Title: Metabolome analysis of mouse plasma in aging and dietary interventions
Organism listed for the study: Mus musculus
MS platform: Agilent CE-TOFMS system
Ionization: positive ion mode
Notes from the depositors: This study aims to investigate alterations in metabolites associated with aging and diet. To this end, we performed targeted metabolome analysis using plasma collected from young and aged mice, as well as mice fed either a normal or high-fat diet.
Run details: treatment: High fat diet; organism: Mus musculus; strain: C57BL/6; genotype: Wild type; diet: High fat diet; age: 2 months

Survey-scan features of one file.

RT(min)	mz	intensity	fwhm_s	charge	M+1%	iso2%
30.65	122.059	2.3e3	35	-	-	-
30.67	93.053	3.4e3	10	-	-	-
30.69	129.029	1.1e4	3	-	-	-
30.69	413.330	3.2e3	5	-	-	-
30.69	125.039	3.2e3	59	-	-	-
30.70	66.794	3.7e3	4	-	-	-
30.70	135.024	3.4e3	7	-	-	-
30.73	182.032	3.1e3	7	-	-	-
30.74	165.014	2.9e3	6	-	-	-
30.75	66.181	1.2e4	6	-	-	-
30.75	67.342	2.6e3	5	-	-	-
30.76	66.160	1.3e4	7	-	-	-
30.76	64.980	2.6e3	10	-	-	-
30.77	355.286	5.7e3	5	-	-	-
30.77	182.038	2.7e3	4	-	-	-
30.79	385.290	2.5e3	15	-	-	-
30.80	153.035	8.8e3	109	-	-	-
30.80	297.245	2.6e3	13	-	-	-
30.82	67.219	2.8e3	6	-	-	-
30.83	68.067	2.6e3	5	-	-	-
30.85	355.280	5.9e3	69	-	-	-
30.85	385.297	2.3e3	13	-	-	-
30.86	311.260	4.7e3	15	-	-	-
30.87	66.277	7.2e3	9	-	-	-
30.87	83.149	2.5e3	9	-	-	-
30.88	129.029	1.0e4	7	-	-	-
30.88	66.028	8.5e3	11	-	-	-
30.88	311.254	4.3e3	18	-	-	-
30.88	487.366	2.5e3	5	-	-	-
30.89	153.041	1.1e4	5	1	9	-
30.89	67.541	2.3e3	8	-	-	-
30.90	93.052	3.6e3	26	-	-	-
30.93	162.995	3.8e3	4	-	-	-
30.93	165.008	3.1e3	29	-	-	-
30.94	203.078	2.7e3	14	-	-	-
30.95	182.032	2.9e3	4	-	-	-
30.97	68.998	5.9e3	91	-	-	-
30.97	66.954	3.2e3	5	-	-	-
30.98	67.238	3.0e3	12	-	-	-
30.99	153.035	8.1e3	243	-	-	-
30.99	135.023	3.7e3	5	-	-	-
30.99	137.038	3.1e3	23	-	-	-
31.00	269.089	1.1e4	13	1	14	-
31.02	68.020	3.9e3	4	-	-	-
31.02	64.975	2.7e3	9	-	-	-
31.02	101.009	2.5e3	15	-	-	-
31.05	182.037	2.9e3	21	-	-	-
31.06	67.351	2.6e3	3	-	-	-
31.06	68.069	2.6e3	11	-	-	-
31.07	385.290	2.6e3	12	-	-	-
31.08	487.365	2.8e3	13	-	-	-
31.08	117.016	2.5e3	8	-	-	-
31.08	97.211	2.4e3	4	-	-	-
31.09	311.260	4.1e3	5	-	-	-
31.09	66.850	3.7e3	7	-	-	-
31.10	355.287	5.4e3	8	-	-	-
31.10	66.653	4.3e3	6	-	-	-
31.10	101.012	2.6e3	14	-	-	-
31.13	64.018	2.7e3	17	-	-	-
31.14	68.017	4.0e3	13	-	-	-
31.15	55.037	1.0e4	14	-	-	-
31.17	65.911	9.7e3	6	-	-	-
31.17	297.245	2.6e3	11	-	-	-
31.18	165.015	2.9e3	8	-	-	-
31.22	66.770	4.0e3	7	-	-	-
31.22	67.238	2.9e3	5	-	-	-
31.23	67.257	2.8e3	5	-	-	-
31.25	51.106	2.3e3	35	-	-	-
31.26	107.072	3.3e3	16	-	-	-
31.27	93.049	3.4e3	4	-	-	-
31.28	66.827	3.6e3	7	-	-	-
31.29	487.358	3.0e3	13	-	-	-
31.29	64.980	2.7e3	7	-	-	-
31.30	66.181	1.2e4	11	-	-	-
31.30	487.365	3.1e3	6	-	-	-
31.33	129.032	1.1e4	73	-	-	-
31.35	93.052	3.5e3	23	-	-	-
31.36	66.502	5.0e3	7	-	-	-
31.36	297.245	2.6e3	14	-	-	-
31.37	65.939	9.2e3	8	-	-	-
31.37	116.996	5.2e3	21	-	-	-
31.39	66.738	3.9e3	7	-	-	-
31.39	87.081	2.6e3	17	-	-	-
31.42	100.076	2.9e3	25	-	-	-
31.42	64.960	2.5e3	5	-	-	-
31.45	67.531	2.3e3	5	-	-	-
31.48	66.286	7.0e3	6	-	-	-
31.48	311.260	4.6e3	13	-	-	-
31.48	297.238	2.7e3	15	-	-	-
31.48	64.979	2.6e3	9	-	-	-
31.49	311.254	4.2e3	8	-	-	-
31.52	101.009	2.6e3	10	-	-	-
31.54	64.019	2.4e3	17	-	-	-
31.55	66.389	5.9e3	3	-	-	-
31.55	165.008	2.8e3	15	-	-	-
31.56	162.995	4.4e3	17	-	-	-
31.57	487.365	2.8e3	19	-	-	-
31.58	182.037	2.8e3	38	-	-	-
31.60	66.029	8.5e3	6	-	-	-
31.60	66.342	6.3e3	12	-	-	-
31.60	413.330	3.4e3	8	-	-	-
31.60	66.955	3.1e3	6	-	-	-
31.63	355.280	5.8e3	10	-	-	-
31.63	83.149	2.7e3	26	-	-	-
31.64	165.014	2.8e3	7	-	-	-
31.64	421.353	2.5e3	263	-	-	-
31.67	413.322	3.6e3	39	-	-	-
31.68	355.287	5.1e3	4	-	-	-
31.68	64.979	2.6e3	6	-	-	-
31.69	66.206	8.6e3	5	-	-	-
31.69	311.254	4.5e3	11	-	-	-
31.69	162.990	3.6e3	5	-	-	-
31.70	66.978	3.2e3	9	-	-	-
31.72	66.230	7.9e3	9	-	-	-
31.73	66.493	5.2e3	8	-	-	-
31.73	203.078	3.1e3	59	-	-	-
31.75	66.028	8.5e3	16	-	-	-
31.75	66.324	6.4e3	7	-	-	-
31.75	135.028	3.9e3	105	-	-	-
31.76	97.169	3.7e3	3	-	-	-
31.78	66.159	1.3e4	21	-	-	-
31.79	66.935	3.3e3	3	-	-	-
31.80	66.747	3.9e3	5	-	-	-
31.80	183.211	2.4e3	27	-	-	-
31.82	162.995	4.3e3	7	-	-	-
31.83	68.071	2.7e3	9	-	-	-
31.84	66.436	5.4e3	5	-	-	-
31.84	152.051	3.8e3	8	-	-	-
31.85	251.073	2.9e3	169	-	-	-
31.86	487.357	3.0e3	15	-	-	-
31.87	67.021	3.1e3	5	-	-	-
31.87	385.297	2.4e3	11	1	32	-
31.88	413.329	3.0e3	5	1	40	-
31.88	165.008	2.7e3	21	-	-	-
31.88	201.111	2.4e3	5	-	-	-
31.89	107.072	4.2e3	68	-	-	-
31.92	67.190	3.1e3	7	-	-	-
31.92	385.290	2.7e3	14	-	-	-
31.93	201.117	2.3e3	78	-	-	-
31.94	297.244	2.6e3	40	-	-	-
31.95	66.296	6.7e3	3	-	-	-
31.98	93.053	3.2e3	9	-	-	-
31.98	64.018	2.8e3	23	-	-	-
32.00	67.209	3.1e3	6	-	-	-
32.02	97.171	5.1e3	43	-	-	-
32.02	97.202	3.2e3	5	-	-	-
32.02	487.365	3.1e3	13	-	-	-
32.02	83.149	2.5e3	10	-	-	-
32.03	66.964	3.2e3	4	-	-	-
32.04	129.032	1.0e4	19	-	-	-
32.05	311.254	4.6e3	32	-	-	-
32.05	182.037	2.8e3	9	-	-	-
32.06	165.015	2.8e3	3	-	-	-
32.06	67.342	2.5e3	6	-	-	-
32.07	66.935	3.2e3	5	-	-	-
32.08	66.028	8.7e3	5	-	-	-
32.08	66.343	6.1e3	4	-	-	-
32.08	66.464	5.2e3	4	-	-	-
32.08	93.051	3.7e3	21	-	-	-
32.10	197.229	2.4e3	165	-	-	-
32.17	203.078	3.0e3	12	-	-	-
32.17	67.020	3.0e3	4	-	-	-
32.17	100.076	2.5e3	47	-	-	-
32.17	297.238	2.4e3	5	1	29	-
32.18	93.051	3.4e3	7	-	-	-
32.19	66.950	3.3e3	7	-	-	-
32.22	165.008	2.7e3	9	-	-	-
32.23	101.012	2.8e3	16	-	-	-
32.24	162.995	4.1e3	30	-	-	-
32.25	66.160	1.3e4	9	-	-	-
32.25	68.021	3.9e3	7	-	-	-
32.26	66.319	6.8e3	8	-	-	-
32.26	66.620	4.6e3	3	-	-	-
32.26	487.357	2.9e3	15	1	31	-
32.26	125.039	2.7e3	64	-	-	-
32.27	66.196	9.6e3	8	-	-	-
32.27	182.032	3.0e3	23	-	-	-
32.28	65.958	9.2e3	5	-	-	-
32.28	64.022	2.9e3	7	-	-	-
32.29	66.450	5.3e3	7	-	-	-
32.29	64.984	2.7e3	8	-	-	-
32.30	355.287	5.2e3	5	-	-	-
32.33	66.728	3.9e3	5	-	-	-
32.33	66.709	3.9e3	6	-	-	-
32.33	83.149	2.5e3	11	-	-	-
32.34	413.330	3.3e3	9	-	-	-
32.34	66.917	3.2e3	5	-	-	-
32.35	385.290	2.4e3	5	-	-	-
32.36	66.983	3.1e3	4	-	-	-
32.37	311.260	4.2e3	7	-	-	-
32.37	66.841	3.7e3	7	-	-	-
32.37	67.162	3.2e3	7	-	-	-
32.38	67.025	3.0e3	5	-	-	-
32.39	116.996	5.2e3	12	-	-	-
32.39	66.530	4.9e3	3	-	-	-
32.39	165.009	2.7e3	15	-	-	-
32.39	101.009	2.4e3	7	-	-	-
32.39	385.297	2.3e3	4	-	-	-
32.40	67.238	2.7e3	10	-	-	-
32.43	65.696	1.4e4	3	-	-	-
32.43	385.290	2.5e3	4	-	-	-
32.44	65.996	8.8e3	8	-	-	-
32.44	66.446	5.8e3	5	-	-	-
32.44	203.078	2.8e3	11	-	-	-
32.47	68.022	3.9e3	16	-	-	-
32.47	487.365	3.2e3	11	-	-	-
32.53	66.879	3.5e3	6	-	-	-
32.53	67.304	2.6e3	5	-	-	-
32.53	385.298	2.3e3	9	-	-	-
32.54	66.182	1.2e4	11	-	-	-
32.54	355.287	5.7e3	5	-	-	-
32.55	66.258	7.6e3	7	-	-	-
32.58	182.037	2.9e3	31	-	-	-
32.59	443.334	4.2e3	33	-	-	-
32.60	93.053	3.7e3	17	-	-	-
32.63	67.337	2.4e3	5	-	-	-
32.64	67.002	3.2e3	5	-	-	-
32.65	162.990	4.5e3	8	-	-	-
32.65	68.020	3.9e3	11	-	-	-
32.65	297.244	2.8e3	28	-	-	-
32.66	66.705	4.0e3	4	-	-	-
32.67	55.037	9.7e3	7	-	-	-
32.67	165.015	2.6e3	13	-	-	-
32.67	83.149	2.5e3	12	-	-	-
32.69	66.728	4.0e3	5	-	-	-
32.70	101.009	2.5e3	8	-	-	-
32.72	93.053	3.6e3	11	-	-	-
32.72	68.075	2.6e3	11	-	-	-
32.76	66.196	9.5e3	11	-	-	-
32.76	67.238	2.8e3	5	-	-	-
32.76	64.975	2.6e3	7	-	-	-
32.76	51.106	2.3e3	53	-	-	-
32.77	67.261	2.7e3	7	-	-	-
32.79	101.009	2.4e3	8	-	-	-
32.80	66.719	4.1e3	6	-	-	-
32.80	87.080	2.6e3	67	-	-	-
32.83	487.357	2.9e3	9	-	-	-
32.83	297.238	2.6e3	9	-	-	-
32.83	67.294	2.6e3	7	-	-	-
32.85	64.018	2.9e3	83	-	-	-
32.85	297.244	2.5e3	10	-	-	-
32.86	68.998	5.6e3	77	-	-	-
32.86	66.512	5.3e3	7	-	-	-
32.87	203.078	3.0e3	31	-	-	-
32.88	311.259	4.4e3	11	-	-	-
32.88	93.052	3.9e3	30	-	-	-
32.89	107.072	3.6e3	27	-	-	-
32.89	83.149	2.6e3	10	-	-	-
32.90	152.047	4.2e3	70	-	-	-
32.93	162.995	3.9e3	32	-	-	-
32.95	67.323	2.4e3	4	-	-	-
32.95	251.079	2.4e3	5	-	-	-
32.96	66.230	8.0e3	5	-	-	-
32.96	66.249	7.3e3	5	-	-	-
32.96	182.037	2.7e3	17	-	-	-
32.96	68.071	2.6e3	6	-	-	-
32.96	67.299	2.5e3	4	-	-	-
32.97	65.883	1.0e4	5	-	-	-
32.97	385.297	2.4e3	21	-	-	-
32.98	66.160	1.2e4	9	-	-	-
32.98	66.822	3.5e3	9	-	-	-
32.99	66.361	6.1e3	5	-	-	-
32.99	101.012	3.4e3	35	-	-	-
32.99	297.244	2.8e3	104	-	-	-
33.02	125.039	2.9e3	97	-	-	-
33.02	421.353	2.4e3	170	-	-	-
33.04	183.215	2.4e3	19	-	-	-
33.05	385.290	2.4e3	5	-	-	-
33.06	117.010	2.5e3	5	-	-	-
33.07	66.220	9.1e3	3	-	-	-
33.08	66.295	7.1e3	5	-	-	-
33.12	311.253	4.5e3	6	-	-	-
33.12	67.021	3.1e3	5	-	-	-
33.12	487.365	3.1e3	40	-	-	-
33.13	203.073	2.7e3	5	-	-	-
33.14	101.009	2.7e3	8	-	-	-
33.15	66.028	8.4e3	5	-	-	-
33.15	66.385	5.7e3	4	-	-	-
33.15	135.028	3.7e3	19	-	-	-
33.15	67.247	2.8e3	4	-	-	-
33.16	429.318	2.6e3	202	-	-	-
33.17	116.996	5.4e3	37	-	-	-
33.17	162.995	4.0e3	16	-	-	-
33.17	182.032	3.1e3	3	-	-	-
33.17	83.149	2.5e3	15	-	-	-
33.20	66.206	9.4e3	7	-	-	-
33.22	67.200	3.0e3	5	-	-	-
33.22	67.219	2.9e3	7	-	-	-
33.23	129.032	1.1e4	61	-	-	-
33.23	251.073	2.6e3	26	-	-	-
33.27	203.073	2.6e3	7	-	-	-
33.27	385.290	2.3e3	8	-	-	-
33.28	182.037	2.9e3	10	-	-	-
33.29	107.069	3.3e3	7	-	-	-
33.29	67.361	2.4e3	7	-	-	-
33.30	87.081	2.7e3	37	-	-	-
33.32	68.022	4.0e3	5	-	-	-
33.33	68.017	3.9e3	20	-	-	-
33.36	66.160	1.3e4	24	-	-	-
33.36	165.008	2.9e3	39	-	-	-
33.38	66.277	7.3e3	6	-	-	-
33.38	66.898	3.5e3	7	-	-	-
33.38	152.051	3.3e3	7	-	-	-
33.38	67.337	2.5e3	6	-	-	-
33.39	65.902	9.9e3	5	-	-	-
33.40	66.964	3.0e3	5	-	-	-
33.42	97.171	4.7e3	69	-	-	-
33.42	267.228	2.3e3	10	-	-	-
33.43	355.280	6.2e3	67	-	-	-
33.44	65.968	8.8e3	6	-	-	-
33.44	251.073	3.0e3	17	-	-	-
33.45	66.314	6.6e3	6	-	-	-
33.45	203.078	3.1e3	11	-	-	-
33.45	223.102	2.3e3	21	-	-	-
33.47	67.290	2.6e3	6	-	-	-
33.48	107.072	3.9e3	15	-	-	-
33.48	487.357	3.1e3	20	-	-	-
33.50	203.073	2.9e3	15	-	-	-
33.50	487.365	2.8e3	7	-	-	-
33.52	68.021	3.9e3	5	-	-	-
33.54	223.108	2.4e3	18	-	-	-
33.56	179.029	3.7e3	1477	-	-	-
33.57	135.028	3.5e3	58	-	-	-
33.57	165.015	2.8e3	8	-	-	-
33.57	67.200	2.8e3	7	-	-	-
33.57	101.013	2.5e3	7	-	-	-
33.57	164.984	2.4e3	8	-	-	-
33.59	116.996	4.9e3	37	-	-	-
33.59	162.995	3.7e3	10	-	-	-
33.59	66.954	3.1e3	5	-	-	-
33.64	182.038	2.9e3	27	-	-	-
33.64	219.060	2.8e3	15	-	-	-
33.64	165.008	2.3e3	9	-	-	-
33.65	66.248	7.7e3	5	-	-	-
33.65	311.254	4.8e3	15	-	-	-
33.66	107.072	3.2e3	11	-	-	-
33.66	195.133	2.9e3	5	-	-	-
33.70	65.715	1.4e4	7	-	-	-
33.70	385.290	2.6e3	6	-	-	-
33.74	107.069	3.3e3	6	-	-	-
33.74	67.021	3.1e3	5	-	-	-
33.75	65.921	9.1e3	8	-	-	-
33.75	195.138	5.9e3	6	1	12	-
33.75	67.252	2.6e3	5	-	-	-
33.75	68.067	2.6e3	11	-	-	-
33.76	87.084	2.3e3	13	-	-	-
33.77	355.280	6.2e3	52	-	-	-
33.78	311.260	4.5e3	5	-	-	-
33.79	66.225	7.7e3	7	-	-	-
33.79	195.134	6.6e3	8	-	-	-
33.80	101.030	2.4e3	16	-	-	-
33.82	66.587	4.4e3	6	-	-	-
33.82	195.034	3.3e3	7	-	-	-
33.82	122.072	2.8e3	16	-	-	-
33.83	161.050	4.4e3	5	-	-	-
33.83	177.018	2.7e3	23	-	-	-
33.83	185.041	2.4e3	14	-	-	-
33.84	63.045	2.5e3	17	-	-	-
33.85	62.043	1.2e4	15	-	-	-
33.85	135.001	5.2e3	5	-	-	-
33.86	61.260	3.0e3	3	-	-	-
33.87	195.138	6.0e3	9	-	-	-
33.88	68.024	3.6e3	5	-	-	-
33.88	67.437	2.3e3	6	-	-	-
33.92	83.149	2.6e3	7	-	-	-
33.94	67.238	2.7e3	13	-	-	-
33.96	68.015	3.6e3	5	-	-	-
33.97	97.171	3.7e3	29	-	-	-
33.97	162.995	3.3e3	7	-	-	-
33.99	65.925	9.5e3	7	-	-	-
34.03	66.437	5.7e3	5	-	-	-
34.04	87.080	2.6e3	6	-	-	-
34.06	182.032	3.1e3	6	-	-	-
34.06	67.247	2.7e3	5	-	-	-
34.07	66.955	3.1e3	5	-	-	-
34.08	67.309	2.6e3	7	-	-	-
34.09	116.986	4.2e3	5	-	-	-
34.13	117.009	2.6e3	5	-	-	-
34.14	65.846	1.1e4	9	-	-	-
34.14	66.300	7.0e3	7	-	-	-
34.15	68.997	5.2e3	17	-	-	-
34.15	182.038	2.8e3	6	-	-	-
34.16	65.780	1.3e4	9	-	-	-
34.16	83.149	2.4e3	7	-	-	-
34.16	97.211	2.4e3	5	-	-	-
34.17	87.081	2.4e3	21	-	-	-
34.18	311.260	4.1e3	11	-	-	-
34.19	66.024	8.6e3	7	-	-	-
34.19	203.073	2.8e3	23	-	-	-
34.19	67.238	2.7e3	4	-	-	-
34.19	100.076	2.7e3	173	-	-	-
34.20	68.018	3.8e3	3	-	-	-
34.20	66.926	3.2e3	5	-	-	-
34.20	125.043	2.3e3	11	-	-	-
34.23	162.995	3.8e3	8	-	-	-
34.24	116.996	5.1e3	5	-	-	-
34.25	311.254	4.4e3	5	-	-	-
34.25	487.358	3.1e3	40	-	-	-
34.26	66.606	4.4e3	4	-	-	-
34.26	203.078	3.4e3	8	-	-	-
